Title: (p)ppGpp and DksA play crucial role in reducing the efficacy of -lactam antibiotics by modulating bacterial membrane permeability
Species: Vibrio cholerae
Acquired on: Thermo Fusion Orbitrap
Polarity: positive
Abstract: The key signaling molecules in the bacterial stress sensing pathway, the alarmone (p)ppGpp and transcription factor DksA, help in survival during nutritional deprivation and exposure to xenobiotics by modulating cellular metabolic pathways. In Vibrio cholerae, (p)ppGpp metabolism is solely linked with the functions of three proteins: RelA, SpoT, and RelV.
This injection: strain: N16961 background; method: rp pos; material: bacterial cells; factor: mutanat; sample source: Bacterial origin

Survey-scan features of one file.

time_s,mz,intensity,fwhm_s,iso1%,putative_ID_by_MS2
203,109.101,5.7e4,231,-,
210,284.099,7.4e4,7,-,C10H14N5O5+
210,152.057,7.4e4,7,-,
224,314.092,2.5e5,7,12,5'-Deoxy-5'-(methylsulfinyl)adenosine; C11H15N5O4S [M+H]+
224,132.958,5.8e4,67,-,
226,268.104,9.6e5,9,11,
228,261.145,7.2e4,5,-,
231,194.118,8.9e4,32,12,C11H16NO2+
233,171.063,4.5e4,5,-,
235,284.099,2.7e6,7,11,C10H14N5O5+
235,152.057,4.6e5,7,-,C5H6N5O+
235,269.088,4.4e5,7,-,
235,137.046,4.2e5,7,-,
235,247.129,4.2e5,5,10,Val-Glu; C10H18N2O5 [M+H]+
235,291.070,2.8e5,7,-,
235,306.081,2.5e5,7,11,
238,880.190,1.5e5,14,31,
238,902.172,4.5e4,14,28,
240,387.122,4.1e4,9,-,
244,375.115,6.5e5,7,13,
245,376.101,4.8e4,7,-,
251,517.178,6.1e4,7,42,
252,495.657,7.3e5,7,37,
252,464.082,7.9e4,9,16,C14H19N5O11P+
252,251.150,6.8e4,7,-,
256,263.070,9.4e4,7,-,C9H15N2O5S+
258,285.083,2.1e5,5,-,
258,307.065,1.4e5,5,-,
259,597.678,9.1e5,7,51,
259,524.660,1.1e5,7,46,
259,616.652,8.8e4,7,42,
261,608.669,3.3e5,7,40,
261,619.661,1.3e5,7,42,
261,630.652,5.8e4,7,47,
261,609.658,5.4e4,7,49,
261,627.643,5.1e4,7,40,
261,121.086,4.5e4,112,-,
261,624.134,4.2e4,9,104,
263,276.108,3.5e5,7,10,
263,298.090,2.5e5,7,-,
